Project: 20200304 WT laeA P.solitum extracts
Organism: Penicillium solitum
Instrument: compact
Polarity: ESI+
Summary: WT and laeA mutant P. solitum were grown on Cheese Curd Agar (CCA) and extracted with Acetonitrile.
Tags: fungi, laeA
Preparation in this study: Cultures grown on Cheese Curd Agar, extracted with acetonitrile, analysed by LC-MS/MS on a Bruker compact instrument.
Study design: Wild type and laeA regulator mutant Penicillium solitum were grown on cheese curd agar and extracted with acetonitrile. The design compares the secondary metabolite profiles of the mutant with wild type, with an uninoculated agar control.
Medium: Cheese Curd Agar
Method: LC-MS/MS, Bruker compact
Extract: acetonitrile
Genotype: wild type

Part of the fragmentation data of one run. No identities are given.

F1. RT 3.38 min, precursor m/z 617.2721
strong (>30%): 110.0726 156.0746 169.1335 184.1099 197.1257 212.1019 469.2180 509.2378 517.7501 518.2552 554.3055 566.7361 567.2391
medium (5-30%): 281.1240 412.2067 509.7284 518.7532 567.2918

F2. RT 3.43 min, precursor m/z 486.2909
strong (>30%): 169.1311 177.0852 183.1499 184.1512 197.1258 211.1487 245.1309 342.1745 387.2250
medium (5-30%): 120.0751 217.1398 218.1552 244.1300 245.1109 268.1656 272.1646 342.2067 387.2678

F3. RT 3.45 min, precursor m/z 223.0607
strong (>30%): 97.9693
medium (5-30%): 100.9319 113.9623 115.9801 116.9714 118.9421 126.9655 127.9742 135.0439 149.0219 190.9998 192.0007 207.0270 209.0090 210.0131
weak (<5%): 95.9748 103.0511 208.0276

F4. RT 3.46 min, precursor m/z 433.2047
strong (>30%): 187.1083 326.1599
medium (5-30%): 127.0873 142.0834 155.0776 188.1093 189.0837 203.0798 215.1108 216.1010 222.8416 301.8864 326.2104 326.6561 356.9644 361.6841 391.2034 415.3057

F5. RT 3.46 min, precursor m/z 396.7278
strong (>30%): 340.1986 340.6971
medium (5-30%): 101.0738 130.0454 183.1496 184.1557 211.1478 215.1376 231.1173 301.8934 314.8430 326.6906 342.1915 345.7285 350.8802 373.3608 376.2029 377.2357

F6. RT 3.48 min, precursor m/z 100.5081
strong (>30%): 95.9593 97.9330 98.9361 98.9890

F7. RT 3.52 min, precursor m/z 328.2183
strong (>30%): 172.8621 190.8714 200.8686 208.8839
medium (5-30%): 110.0714 113.9629 120.0779 156.8704 170.8611 171.8688 198.8736 202.8716 218.8649 220.8728 226.8940 228.8766 240.9119 245.8936

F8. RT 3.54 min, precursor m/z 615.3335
strong (>30%): 183.1514 197.1300 198.1336 516.2640 615.3359
medium (5-30%): 169.1356 211.1447 268.1711 269.1613 288.1164 339.2503 367.2386 369.2100 440.2788 498.2481 498.2915 518.2465 597.3523

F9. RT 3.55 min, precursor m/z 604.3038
strong (>30%): 245.1114
medium (5-30%): 102.0512 136.0768 147.0738 169.1332 183.1114 197.1288 233.1287 244.1298 246.1216 261.1152 262.1232 338.1513 360.2028 407.2052 448.1058 505.2419 585.2883

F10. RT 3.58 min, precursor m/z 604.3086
strong (>30%): 169.1335 197.1304 244.1308 245.1128
medium (5-30%): 136.0767 208.1232 209.0885 227.1005 233.1261 246.1189 261.1220 338.1343 342.1823 360.1873 378.3508 408.1684 505.2294 585.2940

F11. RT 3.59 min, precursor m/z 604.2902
strong (>30%): 197.1306 245.1133
medium (5-30%): 101.0666 126.0561 136.0763 150.0523 169.1325 183.1114 198.1319 233.1234 244.1310 246.1169 408.1744 478.2957 505.2221 585.2823 586.2717 604.2946

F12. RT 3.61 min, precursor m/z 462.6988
strong (>30%): 106.0490 120.0792 209.0872 217.0786 457.2039
medium (5-30%): 102.0554 181.1019 199.1046 216.0970 221.1256 231.1142 300.1237 304.1051 328.1691 340.6547 357.8375 380.6506 439.1968

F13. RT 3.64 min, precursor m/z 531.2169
strong (>30%): 125.0669 144.0792 159.0903 184.1061 212.1053 256.1448 294.1192 303.0976 339.1571 381.1571
medium (5-30%): 130.0648 136.0721 252.1050 284.1617 340.1418 398.1814 417.1665 497.1775

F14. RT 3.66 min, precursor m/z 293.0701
strong (>30%): 115.9595
medium (5-30%): 117.9611 119.9543 130.0648 133.9712
weak (<5%): 95.0495 105.0820 110.0691 115.0866 141.1095 149.9883 165.0085 176.9820 179.0223 202.8636 208.9857 211.9446 227.0336

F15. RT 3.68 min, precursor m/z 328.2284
strong (>30%): 172.8619 190.8701 200.8651
medium (5-30%): 110.0732 115.0881 116.0708 120.0755 169.1349 188.8725 197.1298 202.8757 208.8772 208.9033 218.8747 222.8907 226.8908 236.8776 246.8641

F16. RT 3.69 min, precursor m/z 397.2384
strong (>30%): 141.1016 169.0951 183.1523
medium (5-30%): 110.0729 126.0557 132.9964 169.1275 183.0796 211.1480 220.8616 229.1487 232.1254 251.1526 265.9603 267.1429 283.2230 323.2101 382.2569

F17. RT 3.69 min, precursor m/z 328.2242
strong (>30%): 172.8641 190.8701 208.8833
medium (5-30%): 114.9588 116.0703 186.8761 188.8721 199.8663 200.8632 200.8907 201.8671 202.8741 213.0288 216.8671 226.8970 228.1690 228.8667 229.1462

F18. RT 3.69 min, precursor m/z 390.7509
strong (>30%): 185.1604 226.1213 311.1585 372.2224 372.2745
medium (5-30%): 116.0752 120.0978 149.0521 169.1323 182.9648 185.1101 213.1534 225.0406 226.1505 275.1670 311.1943 329.1809 354.2128

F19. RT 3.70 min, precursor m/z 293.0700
strong (>30%): 115.9592 130.0646
medium (5-30%): 95.0994 110.0709 116.9715 117.9607 120.0788 131.0647 131.1167 131.9483 133.0001 133.9699 178.9717 208.9867 231.1273 231.1502 250.7996
weak (<5%): 240.8283

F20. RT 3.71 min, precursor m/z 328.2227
strong (>30%): 110.0722 169.1319 172.8575 190.8715 208.8845 218.8726 226.8975
medium (5-30%): 95.0868 170.8598 171.8603 183.1583 198.8801 200.8823 203.0237 220.8804 241.0117 278.0717 323.0623

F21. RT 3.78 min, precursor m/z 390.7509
strong (>30%): 185.1637 372.2253
medium (5-30%): 116.0683 169.1341 170.1356 186.1695 198.1205 213.1602 225.0422 226.1184 227.1182 257.1599 275.1737 275.9701 311.1653 312.1707 329.1759 373.2259

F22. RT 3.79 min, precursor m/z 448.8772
strong (>30%): 185.1660 213.1603 378.1648 378.8282
medium (5-30%): 110.0697 156.0801 212.1086 221.1315 229.1289 241.0459 352.1739 379.1649 379.6992 411.2028 428.9725 433.7526 438.7788 447.2260

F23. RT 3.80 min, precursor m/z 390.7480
strong (>30%): 185.1630 226.1191 372.2239
medium (5-30%): 115.0887 120.0811 149.0223 169.1338 170.1347 186.1680 197.1240 198.1258 227.1204 257.1619 258.1369 275.1673 285.1536 329.1718 373.2242

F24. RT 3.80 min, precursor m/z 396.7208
strong (>30%): 169.0959 227.1030 282.1844
medium (5-30%): 116.0669 130.0491 141.1025 147.0802 211.1490 254.1621 283.1917 314.8600 332.8707 350.8717 352.7131 376.2070 382.2495 386.2347 389.2164

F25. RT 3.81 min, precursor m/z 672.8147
strong (>30%): 517.7517 518.2598 566.7427 567.2426 568.2403
medium (5-30%): 156.0782 185.1681 213.1628 214.1632 452.2314 479.2324 517.8513 518.2177 518.7523 566.8234 567.7379 616.2744 623.8193

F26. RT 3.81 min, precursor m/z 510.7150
strong (>30%): 102.0545 120.0819 147.1143 248.1575 254.1128
medium (5-30%): 129.1035 143.0820 153.0660 171.0795 181.0643 255.1114 264.0992 310.1032 311.1108 393.1385 395.2398 411.1634 412.1624

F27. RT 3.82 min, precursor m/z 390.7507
strong (>30%): 185.1646 372.2227
medium (5-30%): 116.0709 169.1330 186.1657 198.1211 198.1366 213.1613 226.1163 257.1658 258.1431 275.1693 285.1836 337.1794 373.2228
weak (<5%): 197.1287 227.1146 374.2301

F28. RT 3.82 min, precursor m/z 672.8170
strong (>30%): 566.7404 567.2415 567.7392 672.8078
medium (5-30%): 156.0735 185.1651 425.2780 461.2001 517.7465 517.8231 518.2620 518.7580 558.2153 566.8529 567.3109 567.8316 568.2421 624.3443

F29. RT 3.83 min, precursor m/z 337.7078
strong (>30%): 129.1027 134.0444 167.1168
medium (5-30%): 116.0374 173.1296 187.1434 197.1334 211.9254 216.1437 221.1625 227.1031 241.1350 255.1116 258.1594 266.8637 285.0699 311.2079 324.2186

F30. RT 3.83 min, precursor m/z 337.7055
strong (>30%): 129.1006 134.0438 270.1799
medium (5-30%): 110.0717 110.0872 155.1505 173.1245 185.1220 211.1653 215.1311 228.1648 240.1301 253.8531 257.8572 258.1497 265.1929 315.2359 335.2043
